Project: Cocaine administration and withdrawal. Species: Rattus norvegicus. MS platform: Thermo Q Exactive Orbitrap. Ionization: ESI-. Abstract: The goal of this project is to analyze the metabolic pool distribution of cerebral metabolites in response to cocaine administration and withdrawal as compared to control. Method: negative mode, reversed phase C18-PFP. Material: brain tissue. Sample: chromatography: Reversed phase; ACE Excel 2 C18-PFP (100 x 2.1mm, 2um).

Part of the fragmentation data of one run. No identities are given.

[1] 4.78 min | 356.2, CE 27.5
161.9 (100)
263.2 (6)

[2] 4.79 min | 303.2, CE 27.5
211.1 (5)
231.2 (100)
259.1 (20)

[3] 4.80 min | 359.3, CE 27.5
203.2 (7)
217.2 (6)
271.2 (9)
281.1 (5)
297.2 (100)
298.2 (23)
315.2 (72)
316.2 (16)
341.2 (48)
342.3 (9)

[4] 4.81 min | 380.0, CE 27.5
348.0 (100)

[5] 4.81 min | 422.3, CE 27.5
124.0 (24)
203.0 (6)
232.1 (13)
256.0 (22)
316.1 (100)
317.2 (13)

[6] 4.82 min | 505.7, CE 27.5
325.4 (12)
343.4 (19)
400.8 (42)
429.2 (4)
444.2 (100)
460.9 (19)
462.0 (17)
465.3 (4)
469.3 (4)
473.2 (7)
486.7 (14)
487.3 (34)
488.2 (14)
489.2 (4)

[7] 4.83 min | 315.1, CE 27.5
116.0 (6)
141.9 (12)
209.2 (10)
227.0 (6)
242.9 (6)
253.2 (6)
269.9 (15)
271.2 (41)
272.3 (100)
282.2 (9)
283.0 (8)
296.4 (49)
297.2 (34)
298.2 (10)

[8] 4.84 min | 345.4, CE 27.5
270.1 (5)
271.2 (14)
280.3 (41)
281.4 (100)
282.4 (59)
283.5 (9)
313.3 (5)
324.4 (13)
325.4 (32)
326.4 (20)

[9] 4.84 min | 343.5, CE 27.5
270.1 (4)
278.3 (26)
279.4 (64)
280.4 (100)
281.4 (47)
322.4 (9)
323.4 (24)
324.4 (33)
325.4 (21)

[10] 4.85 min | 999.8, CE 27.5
980.5 (20)
982.6 (5)
984.8 (5)
985.4 (100)

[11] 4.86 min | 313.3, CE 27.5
251.2 (100)
252.2 (17)
295.2 (53)
296.2 (9)

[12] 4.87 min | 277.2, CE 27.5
205.2 (49)
206.1 (6)
221.1 (7)
233.1 (100)
234.3 (13)

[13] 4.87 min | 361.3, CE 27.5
299.2 (100)
300.3 (20)
317.1 (23)
318.2 (5)
343.2 (43)
344.2 (10)

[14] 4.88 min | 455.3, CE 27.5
279.4 (10)
323.3 (25)
336.3 (85)
337.4 (23)
340.4 (67)
341.4 (17)
380.3 (100)
381.4 (23)
393.3 (65)
394.3 (19)
398.3 (14)
411.4 (76)
412.4 (18)
437.3 (47)

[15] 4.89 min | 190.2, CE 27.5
189.5 (11)
190.2 (100)

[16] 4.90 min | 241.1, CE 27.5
111.0 (9)
128.9 (100)
195.2 (5)
197.2 (6)
221.1 (4)
223.1 (78)

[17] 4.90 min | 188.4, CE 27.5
141.0 (1)
159.2 (1)
169.1 (5)
170.3 (1)
188.5 (100)

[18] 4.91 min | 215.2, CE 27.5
169.1 (31)
179.1 (6)
195.1 (4)
197.1 (100)
198.1 (13)

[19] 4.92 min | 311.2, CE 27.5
171.1 (5)
211.0 (4)
293.2 (100)
294.1 (8)

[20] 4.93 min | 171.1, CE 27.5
127.1 (1)
171.1 (100)

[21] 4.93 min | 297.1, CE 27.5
151.0 (100)
225.1 (46)

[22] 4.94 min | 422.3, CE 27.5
123.9 (45)
150.9 (5)
202.9 (24)
232.0 (21)
256.0 (33)
314.2 (5)
316.2 (100)
317.2 (13)
392.2 (4)
406.3 (4)

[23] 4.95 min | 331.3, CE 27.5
273.0 (5)
313.2 (100)
314.3 (22)

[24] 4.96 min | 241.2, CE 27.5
112.9 (23)
127.0 (100)
128.2 (8)
129.1 (7)
184.1 (26)
185.2 (6)
195.7 (4)
196.3 (4)
197.0 (10)
223.0 (37)
224.1 (9)
225.1 (4)

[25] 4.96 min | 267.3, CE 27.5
155.1 (8)
157.1 (23)
167.1 (12)
179.1 (46)
180.2 (5)
181.1 (12)
195.1 (15)
204.9 (18)
222.2 (7)
223.1 (71)
224.1 (12)
248.4 (13)
249.2 (100)
250.2 (15)

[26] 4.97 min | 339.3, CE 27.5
171.0 (4)
183.0 (4)
221.0 (11)
237.2 (5)
265.1 (100)
266.1 (9)
277.2 (68)
278.1 (15)
283.2 (5)
295.2 (5)
320.5 (5)
321.2 (33)
322.2 (4)
339.2 (4)

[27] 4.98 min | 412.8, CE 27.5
368.9 (100)

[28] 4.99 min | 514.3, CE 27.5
353.2 (5)
354.3 (2)
369.3 (2)
370.3 (1)
371.4 (3)
412.4 (1)
413.4 (1)
414.4 (1)
430.4 (1)
432.4 (2)
496.3 (5)
497.3 (2)
512.2 (1)
514.3 (100)

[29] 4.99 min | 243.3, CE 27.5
97.0 (6)
99.0 (8)
127.0 (16)
197.2 (100)
198.2 (14)
207.1 (18)
223.1 (18)
224.2 (10)
225.2 (22)
243.2 (7)

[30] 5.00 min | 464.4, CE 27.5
400.4 (7)
401.3 (9)
402.3 (100)
403.4 (32)
407.3 (81)
419.3 (16)
420.3 (42)
421.4 (15)
429.3 (5)
445.4 (14)
446.3 (43)
447.3 (20)

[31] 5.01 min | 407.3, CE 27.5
251.2 (5)
289.3 (12)
325.3 (7)
327.3 (12)
343.3 (71)
344.3 (18)
345.3 (100)
346.3 (23)
353.3 (17)
371.3 (10)
389.4 (7)

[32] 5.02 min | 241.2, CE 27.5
83.0 (12)
139.0 (6)
157.0 (24)
197.2 (16)
223.1 (100)
224.1 (12)

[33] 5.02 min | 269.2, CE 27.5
169.1 (32)
171.1 (5)
197.2 (5)
223.2 (19)
249.2 (7)
251.1 (100)
252.2 (11)

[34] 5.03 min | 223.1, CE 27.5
96.0 (15)
98.1 (4)
123.9 (11)
141.1 (100)
195.1 (4)
205.2 (6)

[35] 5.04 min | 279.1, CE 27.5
233.1 (97)
234.1 (4)
235.1 (8)
261.1 (100)

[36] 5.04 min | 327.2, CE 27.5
251.2 (8)
265.2 (14)
295.2 (100)
296.2 (17)
297.3 (7)
309.1 (14)

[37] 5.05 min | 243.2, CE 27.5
141.1 (15)
197.1 (100)
198.2 (8)
207.2 (8)
223.1 (7)
225.1 (12)

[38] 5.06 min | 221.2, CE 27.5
123.0 (5)
177.1 (100)
203.1 (10)

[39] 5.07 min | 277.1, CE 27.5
205.1 (60)
233.1 (100)

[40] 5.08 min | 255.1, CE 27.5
97.0 (5)
113.0 (23)
141.0 (100)
211.2 (9)
237.2 (38)
238.2 (5)

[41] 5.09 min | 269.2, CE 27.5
127.0 (13)
139.1 (29)
140.3 (5)
141.1 (32)
155.1 (17)
156.8 (13)
221.4 (4)
223.3 (10)
225.1 (100)
226.2 (13)
250.2 (11)
251.1 (85)
252.3 (10)
269.2 (6)

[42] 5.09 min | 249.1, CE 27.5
205.2 (100)
206.2 (13)

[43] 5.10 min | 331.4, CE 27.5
313.3 (100)
314.2 (23)

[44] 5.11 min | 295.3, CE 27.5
183.2 (12)
185.0 (70)
186.1 (6)
251.2 (4)
277.2 (100)
278.2 (15)

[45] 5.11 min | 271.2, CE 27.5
141.1 (7)
225.2 (56)
226.3 (8)
253.1 (100)
254.2 (16)

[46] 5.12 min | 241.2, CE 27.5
141.0 (100)

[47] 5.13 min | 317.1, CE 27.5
273.0 (100)

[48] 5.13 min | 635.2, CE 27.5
245.0 (8)
307.0 (6)
407.3 (100)
408.2 (10)
463.3 (8)
481.3 (26)
543.3 (12)

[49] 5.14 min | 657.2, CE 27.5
245.0 (29)
253.2 (11)
329.1 (46)
403.0 (7)
481.3 (100)
482.3 (20)
565.1 (52)
566.2 (8)

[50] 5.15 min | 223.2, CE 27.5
205.1 (100)
223.1 (37)

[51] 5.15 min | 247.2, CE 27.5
149.1 (9)
203.1 (100)

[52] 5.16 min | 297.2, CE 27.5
169.0 (17)
179.0 (9)
185.2 (9)
197.1 (54)
198.1 (7)
237.2 (6)
251.3 (12)
252.3 (5)
278.4 (11)
279.3 (100)
280.2 (15)

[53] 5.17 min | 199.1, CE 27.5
181.2 (1)
199.1 (100)

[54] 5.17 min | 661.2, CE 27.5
245.1 (7)
306.9 (7)
433.2 (100)
434.3 (18)
489.3 (9)
507.3 (28)
508.3 (5)
569.3 (12)

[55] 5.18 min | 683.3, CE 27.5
245.0 (29)
279.3 (12)
329.0 (46)
403.0 (8)
507.3 (100)
508.3 (23)
591.2 (45)
592.4 (10)

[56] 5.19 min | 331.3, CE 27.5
313.3 (100)
314.2 (18)

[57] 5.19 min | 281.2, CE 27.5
163.1 (11)
206.8 (29)
236.0 (6)
237.2 (16)
247.1 (15)
261.5 (4)
263.2 (100)
264.3 (18)
281.2 (81)

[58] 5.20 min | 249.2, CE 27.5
151.2 (5)
205.1 (100)
231.1 (17)

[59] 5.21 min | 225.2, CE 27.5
83.0 (1)
181.1 (1)
207.3 (3)
225.1 (100)

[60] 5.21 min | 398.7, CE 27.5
151.1 (8)
221.2 (9)
335.4 (23)
340.1 (81)
341.2 (17)
342.3 (9)
354.2 (24)
355.2 (18)
356.3 (10)
369.2 (11)
370.1 (100)
371.3 (21)
379.4 (12)
381.3 (11)
